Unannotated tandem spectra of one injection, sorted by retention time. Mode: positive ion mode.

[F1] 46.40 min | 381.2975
135.0770 20
147.1177 16
183.0113 16
184.0781 21
191.0959 20
230.1654 18
283.3040 33
307.0665 24
315.2282 26
331.6518 25
350.3509 17
361.1821 20
378.8751 17
379.2003 19
379.2506 18
379.2836 100
379.7426 13

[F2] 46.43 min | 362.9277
158.9672 100
226.9514 58
226.9851 41
227.8096 15
277.2094 40
296.1480 39
297.2303 26
305.2229 22
305.2924 29
305.3341 15
328.8589 24
360.3386 46
361.1787 38
361.3526 37

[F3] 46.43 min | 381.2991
106.9471 26
193.1937 35
197.1941 21
203.1836 41
211.0875 26
217.1451 28
257.1909 30
319.2483 17
331.3444 11
336.2233 13
379.1867 31
379.2727 100
379.3479 9
381.3024 60

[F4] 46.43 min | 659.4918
216.1384 44
232.1276 40
319.2234 40
413.3126 41
440.2056 42
495.2646 56
496.2587 48
523.4786 72
543.4282 40
551.3251 41
558.4408 42
576.4673 51
592.4789 56
615.2712 40
656.4595 58
656.4993 65
657.5137 100
659.4892 81

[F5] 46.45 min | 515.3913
142.0160 13
160.0748 14
198.9666 14
215.1278 14
216.9896 17
217.1390 12
225.1193 16
226.9519 12
288.1913 14
326.1668 17
335.0899 13
373.2300 14
445.2981 13
456.2831 14
498.9195 16
512.4055 15
513.4111 28
515.3909 100

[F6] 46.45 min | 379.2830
117.0774 17
117.0989 21
175.0330 20
192.1750 18
220.0406 22
226.9519 19
243.9375 21
267.1581 19
319.2195 17
319.2657 15
321.9145 18
351.1255 16
362.2523 16
377.0969 16
377.2127 38
377.2706 19
377.3108 24
379.2816 100

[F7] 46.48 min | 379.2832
125.9909 9
149.1310 16
194.0038 12
226.9635 14
242.9258 13
244.0863 5
267.2617 13
274.9554 7
309.2057 12
319.2545 12
319.2936 11
320.2608 12
329.0816 9
375.1527 8
376.3476 18
377.1465 11
377.2604 15
379.2824 100

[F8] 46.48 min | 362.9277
123.8972 24
147.9532 20
158.9695 82
226.9469 100
226.9837 18
238.9443 18
247.0620 19
263.1009 15
277.1756 18
294.9781 20
361.1891 25
361.2761 12
361.3290 12
361.3728 16

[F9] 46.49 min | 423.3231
108.0849 32
116.1239 34
143.9798 30
152.0787 34
167.0673 27
177.1621 23
182.0976 24
203.1944 31
257.2380 37
275.1615 25
357.2208 30
363.0205 28
404.2900 24
408.3783 29
409.3111 30
421.2401 39
421.3273 52
423.3256 100

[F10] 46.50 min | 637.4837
161.1131 18
161.9723 18
172.0678 22
202.1644 20
226.9530 21
230.1515 41
268.3002 21
313.2756 19
317.1908 18
336.2596 18
363.3206 21
407.2067 17
599.4396 18
615.0737 20
634.4166 21
635.4793 30
635.5543 24
637.4795 100

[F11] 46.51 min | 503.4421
115.9121 30
234.1404 31
235.1517 25
247.1001 24
268.1472 31
327.1625 33
328.2604 27
361.2768 26
437.3492 29
438.2312 29
439.1433 31
458.3073 30
476.4820 27
501.2766 25
501.3521 62
501.3579 48
501.4274 76
503.4496 100

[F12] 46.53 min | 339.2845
125.8771 4
134.9958 9
135.0120 26
155.1221 38
210.7981 16
231.1465 30
255.1533 33
270.9934 24
297.1506 20
310.1364 34
337.1892 22
337.2257 24
337.2740 32
339.2861 100

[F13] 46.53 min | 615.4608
130.9763 44
137.0971 42
174.0712 46
198.9786 47
220.9763 44
253.2005 50
308.8386 51
313.2889 42
532.3680 40
601.5107 44
612.4198 90
612.4474 78
612.5010 39
613.3359 47
613.3931 57
613.4844 100
613.6380 58
613.8827 47

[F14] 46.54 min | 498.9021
123.1149 27
158.9612 93
173.0207 32
184.0724 30
198.9718 31
202.1272 36
216.1348 26
226.9527 100
239.0488 28
291.1723 28
402.2972 28
432.2938 32
467.3484 29
496.3270 33
496.3768 35
496.8245 27
497.3299 41
497.3750 37

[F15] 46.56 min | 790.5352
127.1337 29
146.0891 26
146.9811 30
168.0014 27
184.0712 100
185.0795 57
226.9554 36
369.2135 26
389.2466 30
512.2902 29
617.4351 29
722.4874 27
787.5438 40
787.6143 56
788.0141 28
788.5209 55
788.5289 28
790.5359 49

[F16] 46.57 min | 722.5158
129.0538 6
163.1180 9
167.9809 12
201.1645 6
221.1569 6
322.3462 6
364.2570 12
497.3216 6
541.4822 6
563.4996 8
581.4659 7
668.5238 6
685.4324 100
686.4349 21
701.5167 6
719.4989 9
720.4980 7
720.5549 17

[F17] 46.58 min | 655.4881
139.0787 47
140.0700 40
274.1342 42
275.1437 44
290.2200 45
294.9306 50
321.2725 42
337.2334 47
359.1969 44
375.3187 59
434.3515 43
437.2156 47
486.3545 44
591.4775 49
653.4580 100
653.5150 62
653.6820 46
655.4912 86

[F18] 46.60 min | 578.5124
167.9763 20
173.1361 17
183.1054 22
217.0804 17
223.8263 25
264.2506 21
301.2198 31
308.2033 23
310.1998 17
382.3625 18
409.2794 21
437.3155 18
472.2374 22
510.9384 20
576.3836 33
576.4995 18
576.8942 30
578.5121 100

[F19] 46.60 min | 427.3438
90.9790 32
138.0862 28
149.0969 32
149.1335 28
159.1076 26
167.0730 31
175.1460 30
176.1501 25
187.0820 26
215.1765 36
226.9504 66
233.2496 26
371.1277 26
393.2441 45
409.3515 27
424.2906 26
425.2768 37
427.3383 100

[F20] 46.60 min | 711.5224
120.9690 38
197.0709 40
258.9954 43
353.2598 42
357.2738 38
361.2840 34
439.1929 39
531.0803 35
567.5900 33
578.4930 40
643.5400 46
677.3082 35
707.4760 51
707.5131 46
708.4363 35
708.5193 100
709.5141 65
711.5131 43

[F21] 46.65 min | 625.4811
120.0868 18
123.1236 26
163.1456 19
211.1474 20
219.1266 17
227.1970 20
233.1974 19
255.2293 20
294.2509 24
320.2640 20
336.0470 19
342.1656 17
481.4371 18
516.8376 18
527.2415 18
621.4596 18
623.4662 32
625.4774 100

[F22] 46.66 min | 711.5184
95.0847 51
145.0290 44
186.0929 52
238.9563 44
263.1586 51
340.2446 54
578.5128 66
643.5169 100
686.8880 46
694.8217 52
707.4104 49
707.5060 68
708.4888 62
708.5106 45
708.5233 73
709.3156 49
709.4890 92
709.5420 50

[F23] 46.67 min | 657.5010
209.1356 36
218.1360 37
263.2395 35
264.2664 42
348.2358 38
349.2437 50
375.2582 40
383.2140 41
499.3452 36
503.2228 35
521.2641 35
591.4835 49
591.5149 53
638.5137 43
655.4749 100
655.5790 35
655.9201 43
657.5026 92

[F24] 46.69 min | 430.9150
71.9686 16
95.0869 14
148.0405 15
151.0776 16
158.9619 26
165.0941 16
166.0901 14
167.0781 13
175.1460 12
187.1065 15
226.9495 100
244.2108 14
291.1219 12
313.2707 20
331.2101 12
342.2032 14
383.3586 12
415.2198 13

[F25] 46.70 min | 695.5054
187.0412 45
211.1479 36
247.2030 33
268.9681 33
296.9386 45
352.3336 39
363.1687 35
375.2764 40
382.2925 36
423.0791 36
461.9025 46
508.3438 46
525.3405 34
561.4200 36
692.5232 35
693.4653 60
693.5339 100
695.5077 72

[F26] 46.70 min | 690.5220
142.0278 18
243.1183 17
270.9905 15
327.3133 16
433.2500 17
603.4313 17
606.1404 16
627.0552 20
668.7708 19
686.4396 71
686.5847 18
687.4501 100
688.4390 38
688.5419 23
688.5963 23
688.7096 18
689.0123 19
690.5238 34

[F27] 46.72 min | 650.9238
158.9695 20
223.1275 19
226.9472 70
283.8696 19
363.9342 20
365.9930 22
510.4724 20
527.3491 19
542.3937 21
582.4468 22
584.4063 21
645.0018 23
647.4644 22
647.5081 25
647.5612 21
648.5677 19
649.4000 29
650.9175 100

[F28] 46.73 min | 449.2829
149.8239 9
158.0958 8
232.8365 10
259.0431 8
307.7424 8
318.2499 9
327.2482 9
349.2050 10
363.1570 8
381.2977 100
382.3005 67
382.3466 10
389.2085 10
417.2827 10
425.3250 10
447.2340 8
447.2835 9
447.3704 17

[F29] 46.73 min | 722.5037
167.9942 7
177.1066 7
191.1052 7
226.9512 11
235.1726 7
362.9264 7
364.2529 8
364.9477 7
437.2070 9
522.5044 9
562.4894 7
591.4902 7
685.4354 100
685.5339 9
686.4424 25
719.4871 9
720.5344 7
722.5051 12

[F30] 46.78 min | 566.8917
150.0118 24
158.9643 72
164.9290 21
184.0676 24
209.1104 21
225.0720 24
226.9540 82
294.0850 27
362.9287 100
363.9338 32
430.9160 49
532.1726 23
533.3705 25
533.4440 23
548.4277 22
564.4109 21
564.5012 58
564.9934 34

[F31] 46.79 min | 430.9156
92.9946 19
107.0846 45
158.9627 39
169.0990 21
176.9874 25
194.9974 47
226.9507 100
227.0083 21
294.9404 42
313.2794 26
328.2379 22
348.0798 22
353.2630 23
412.2771 22
415.2378 20
428.7249 21
429.3345 29
429.4128 19

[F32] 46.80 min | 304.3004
91.0490 39
155.8932 18
188.0376 22
210.9135 13
213.2475 24
218.8855 33
235.1175 25
236.9964 10
252.1795 32
266.9008 22
302.1829 27
302.2313 23
304.2995 100

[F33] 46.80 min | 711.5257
158.9586 44
167.9709 46
301.0330 43
335.2202 61
362.9975 44
373.1755 54
375.2487 44
437.2607 46
439.1421 46
495.2484 44
549.3480 43
592.5143 57
673.9681 47
707.4425 49
708.4466 64
708.4962 68
708.5584 65
709.5024 100

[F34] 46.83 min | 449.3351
100.8885 5
128.9540 6
158.9742 5
210.1082 7
231.1611 6
306.1601 6
337.3163 5
355.7220 5
380.2639 5
381.2953 100
381.3381 6
382.2982 22
383.2994 10
403.2765 9
407.3229 10
446.2823 5
447.2928 5
449.3316 28

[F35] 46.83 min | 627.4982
142.9416 44
165.0916 40
175.1139 49
200.1893 48
226.9497 39
265.9624 48
308.2756 35
331.2234 36
350.3682 40
447.2917 37
450.3501 37
506.3221 40
525.7352 41
592.3439 47
625.4265 51
625.4804 100
625.7441 56
627.4923 83

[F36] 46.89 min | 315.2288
109.0982 11
225.0384 21
258.2053 17
309.8179 9
315.2278 100

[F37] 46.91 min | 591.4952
164.9282 54
198.9630 31
216.9257 28
218.1633 29
220.9592 38
308.1381 29
438.2249 28
477.1860 60
485.3419 28
498.9251 30
523.3657 31
545.1879 50
546.1730 34
553.5014 31
588.4213 29
589.3181 31
589.4268 86
591.4941 100

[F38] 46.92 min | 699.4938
120.9680 19
158.9612 45
195.0112 22
226.9517 100
290.0278 25
362.9310 30
363.9367 17
409.2282 17
427.2405 22
430.9176 96
498.9071 26
527.3993 19
535.3243 20
566.8842 23
655.0522 19
669.4671 26
695.5088 22
699.4966 81

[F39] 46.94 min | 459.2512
194.0819 64
194.9999 100
203.8956 51
218.1459 72
226.9401 58
304.9694 58
339.2856 63
340.2862 68
354.1130 83
393.2132 62
394.2469 54
419.3199 72
437.1956 60
456.2171 67
457.1419 62
457.2307 58
457.3119 77
457.3622 53

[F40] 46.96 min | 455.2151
142.9605 19
181.8643 17
187.0380 22
200.1421 20
216.1409 17
230.9381 22
237.1589 22
268.7234 24
290.3182 17
294.7325 24
324.2553 21
380.2346 21
413.2674 17
413.3563 18
434.8986 19
437.1961 33
453.3352 23
455.2125 100

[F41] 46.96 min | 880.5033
226.9495 36
451.1951 32
451.2055 27
452.2227 26
463.1809 25
477.1891 24
500.3414 24
510.1833 24
609.2626 25
681.1687 26
694.4247 24
793.4775 34
794.4598 31
812.6135 23
867.7137 23
878.4923 27
878.5816 30
880.5060 100

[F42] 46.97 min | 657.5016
135.0006 31
226.9454 66
294.9545 32
309.2652 36
313.2681 31
315.2297 50
355.2620 33
429.0302 32
437.1906 33
588.4151 33
591.4921 46
592.4919 35
616.2570 32
628.4249 38
654.4492 56
655.4700 100
655.5370 58
657.5007 100

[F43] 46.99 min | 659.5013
151.1116 48
158.9594 50
209.0464 43
226.9475 43
416.1824 40
452.2095 49
542.8334 43
576.4528 85
591.4944 51
625.8696 45
628.4029 57
628.9068 88
629.3167 40
629.9055 41
655.4616 40
657.4242 65
657.4943 100
659.5073 81

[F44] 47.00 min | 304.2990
212.2387 35
213.2388 33
261.1081 18
271.7041 20
302.2210 24
304.3002 100

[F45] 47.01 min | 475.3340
134.1009 6
184.1019 6
217.1398 6
228.1406 14
229.1360 7
243.1561 8
258.1854 100
259.1846 15
301.1951 6
430.9180 6
433.3460 9
434.3408 10
435.3442 30
436.3651 7
452.3545 6
453.3685 9
457.2892 8
459.2911 10

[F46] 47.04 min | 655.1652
158.9684 31
226.9482 100
294.9409 50
315.2260 70
359.2081 30
385.1708 32
451.1997 40
519.3686 30
586.2714 31
590.4854 30
591.4965 42
607.2061 39
608.2077 30
620.4350 32
651.4344 47
652.4368 30
653.4428 41
655.1601 30

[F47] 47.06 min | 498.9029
81.0721 8
128.0146 7
158.9652 26
198.9865 9
201.1111 7
216.1469 8
217.1420 8
218.1488 6
226.9511 100
227.9496 9
243.1680 8
294.9378 12
362.9259 12
430.9686 7
496.3203 9
496.3836 18
496.8318 6
497.3653 12

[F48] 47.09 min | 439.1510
121.1049 35
148.0021 27
155.0089 28
226.0726 39
234.9265 19
301.2103 27
302.7099 32
347.6956 25
363.2076 20
371.1636 100
371.2207 24
371.2667 28
372.1586 26
373.1541 29
399.1901 20
437.2282 17
437.2539 56
437.3084 22

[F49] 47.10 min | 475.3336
201.1222 6
215.1261 14
216.1613 6
228.1403 13
229.1417 8
242.1521 8
244.1578 8
258.1853 100
259.1880 15
275.1520 11
276.1802 6
294.9510 6
433.3380 9
435.3646 8
436.3716 10
451.3572 9
453.3752 10
459.3020 6

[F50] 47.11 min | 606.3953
130.1584 34
197.9763 36
206.9495 47
226.9522 84
401.9294 36
445.1886 35
476.0473 33
479.2756 36
487.1835 40
510.6010 33
522.8137 35
537.2542 43
566.3992 34
567.2628 34
567.2991 34
603.4654 41
604.4010 47
606.4004 100

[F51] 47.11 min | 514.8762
121.0608 42
158.9731 41
226.9351 47
226.9553 100
242.9227 54
243.9404 40
258.1798 37
277.1393 42
283.1934 64
315.2208 47
379.9244 36
421.2118 58
443.2775 40
446.8961 53
464.2770 37
496.3419 44
512.3544 38
513.3560 70

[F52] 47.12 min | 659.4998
158.9646 36
164.9133 37
226.9486 93
362.9201 42
385.1655 58
430.9043 40
442.3779 40
591.5046 96
595.5148 53
616.7061 41
628.4117 100
628.4464 46
629.4221 39
656.4960 52
656.5048 50
657.4540 57
657.4630 55
657.5067 64

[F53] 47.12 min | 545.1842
140.9586 27
147.9968 35
163.0722 29
166.0156 30
198.9699 74
220.9525 29
220.9942 27
325.1295 33
331.7927 35
378.8864 33
407.3224 41
452.2057 28
477.1815 46
478.1770 26
485.2148 27
498.8657 26
501.1914 32
543.3868 100

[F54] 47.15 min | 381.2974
158.9668 18
174.9414 25
177.7897 29
207.8405 20
209.0980 14
210.9538 12
226.9482 16
242.9175 27
244.9223 19
277.2183 18
315.2350 17
315.2661 22
316.2307 25
323.2636 26
367.1880 21
379.2835 44
379.3425 12
381.2973 100

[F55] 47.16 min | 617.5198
158.9613 28
190.9552 48
222.9401 30
275.2585 27
332.1254 35
362.1983 33
484.1414 29
503.1967 33
514.8730 28
554.3549 37
569.1897 29
571.2136 29
614.3416 29
615.4063 31
615.4692 100
615.5426 44
615.8832 35
617.5168 49

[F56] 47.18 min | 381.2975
106.9486 16
142.9316 9
158.9591 16
174.9297 14
175.9358 14
176.9315 17
218.9645 13
242.9247 78
300.1224 28
311.0749 20
315.2341 14
316.2276 17
343.1265 25
353.7260 17
378.9860 22
379.2704 29
379.4080 7
381.2934 100

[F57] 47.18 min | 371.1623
106.0683 34
142.9482 49
176.0862 20
219.1941 5
224.1618 28
230.9405 23
239.0390 27
291.0555 40
301.2084 36
333.2240 27
367.8585 27
368.4079 38
369.2682 55
371.1617 100

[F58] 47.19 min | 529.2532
144.9282 27
164.0141 31
164.9128 20
189.0283 20
198.9757 52
199.9699 20
210.9998 33
280.7251 20
283.0922 20
321.8741 19
331.9548 20
353.2512 22
437.2077 55
438.2065 33
459.2466 23
496.3759 23
527.2865 19
529.2475 100

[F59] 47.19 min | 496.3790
122.0975 8
145.8681 11
158.9643 36
159.1297 8
188.1039 8
226.9504 100
227.9660 8
254.1571 8
294.9316 8
312.2228 8
362.9240 23
362.9780 8
428.2961 8
430.9276 15
432.9381 8
436.3374 8
451.3211 10
480.3779 9

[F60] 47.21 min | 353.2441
99.9089 11
144.0233 43
184.0812 19
226.9608 18
237.9657 25
277.0575 18
333.3059 30
350.0913 17
351.2083 31
351.2866 30
353.2468 100

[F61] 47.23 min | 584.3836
107.9551 24
174.9334 28
226.9531 48
242.9225 53
311.3013 26
362.9176 26
378.9038 70
378.9495 30
407.4160 29
446.8920 38
447.8961 34
490.2401 35
515.3945 29
537.1844 27
554.3951 29
580.5404 24
581.3787 32
584.3854 100

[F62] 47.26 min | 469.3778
129.9929 65
184.0779 55
200.9502 70
214.1168 69
224.1118 55
226.9487 99
290.2301 49
294.1934 72
302.9269 44
335.1187 56
401.3005 56
402.2979 76
405.2744 82
457.2865 87
466.7740 48
467.2012 100
467.2982 83
467.3656 58

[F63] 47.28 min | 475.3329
159.1026 8
188.1043 13
202.1161 7
213.1317 7
228.0554 7
228.1303 8
243.1564 15
258.1868 100
259.1896 39
260.1885 8
386.2566 7
407.3026 7
433.3361 14
435.3591 14
436.3614 8
438.2432 9
454.3787 11
459.2907 9

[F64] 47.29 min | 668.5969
86.0851 26
158.9627 37
177.0009 28
233.0765 24
242.9196 25
249.1526 28
302.2145 24
354.2555 26
359.2459 23
430.9285 28
597.2546 23
598.2549 23
598.2987 28
616.3410 23
619.2075 24
645.0882 32
665.5190 35
668.5927 100

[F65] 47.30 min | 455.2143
135.0027 25
142.9509 31
151.0651 31
154.8349 31
198.9816 40
252.1257 31
283.0992 32
339.2955 30
370.2693 31
387.1442 37
393.1683 29
417.1441 36
437.2040 100
437.2688 35
438.1925 43
452.3107 29
453.3211 33
455.2151 85

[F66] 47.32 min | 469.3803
129.9836 23
149.1551 29
204.1988 23
265.9561 53
397.2676 25
401.2964 71
402.3029 23
427.3274 39
432.2810 32
437.2106 38
458.2888 28
466.3694 24
466.4167 33
467.0997 25
467.2029 25
467.3179 65
467.3705 53
469.3771 100

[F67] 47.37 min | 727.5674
146.9793 13
164.0182 9
226.9501 15
428.1779 10
544.5096 13
567.9260 10
591.4979 16
657.4440 10
663.3357 9
663.4396 10
685.4318 100
686.4352 42
687.4457 13
698.9801 10
725.3680 10
725.4977 20
725.5503 16
727.5639 23

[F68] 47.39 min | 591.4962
133.0993 45
144.0805 48
164.9209 70
166.9012 34
198.9774 52
220.9605 33
226.9523 37
255.8216 40
478.2073 36
488.5155 45
519.3518 40
521.3588 41
545.1843 54
561.8406 38
576.5825 39
588.5302 40
589.8430 41
591.5017 100

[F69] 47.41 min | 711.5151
115.0468 20
158.9621 21
226.9519 37
242.9258 20
294.3031 23
326.8858 20
337.2426 50
371.1540 44
505.2335 23
552.3318 26
578.5169 51
607.3963 30
643.5339 26
645.6128 22
708.4498 41
709.4799 43
709.5209 23
711.5140 100

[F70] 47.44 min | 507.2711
105.0717 25
105.1431 26
161.1232 23
187.1475 27
194.9998 33
226.9520 19
234.9444 26
313.2404 26
313.2803 20
369.2191 19
371.1644 31
382.2773 20
421.2043 20
424.9138 23
437.2328 19
438.2229 19
504.4426 30
507.2639 100

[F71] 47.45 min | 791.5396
164.0102 100
167.9713 58
184.0780 64
185.9905 58
230.1595 58
242.9193 69
242.9449 58
301.2167 59
309.1399 67
341.3470 56
362.9379 55
378.9114 58
488.8578 61
722.4612 73
725.5216 60
767.8143 64
788.5776 75
789.5369 64

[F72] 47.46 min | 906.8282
226.9526 100
233.9542 33
294.9368 29
362.9303 86
401.2985 30
427.2949 33
430.9106 54
506.2469 32
509.2026 43
537.3804 43
634.8687 40
770.8414 36
770.8704 31
816.4471 46
817.4792 34
838.8197 33
903.4958 33
904.6772 39

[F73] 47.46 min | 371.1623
167.1755 9
252.8557 25
265.1204 4
271.7762 22
315.1640 32
324.3166 25
368.4238 22
369.2524 31
369.3862 22
369.4282 26
371.1612 100

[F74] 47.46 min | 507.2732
95.0925 25
176.9847 21
188.0757 19
190.1210 21
194.9965 22
202.1384 23
242.7614 21
260.1097 19
313.2993 24
369.2715 21
371.1596 22
441.1570 23
450.3508 26
470.3545 21
504.3651 41
504.8253 22
505.1380 21
507.2707 100

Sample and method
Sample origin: Mus musculus
Acquired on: maXis
Material: feces
Dataset: Autism MIA mouse model 20140808
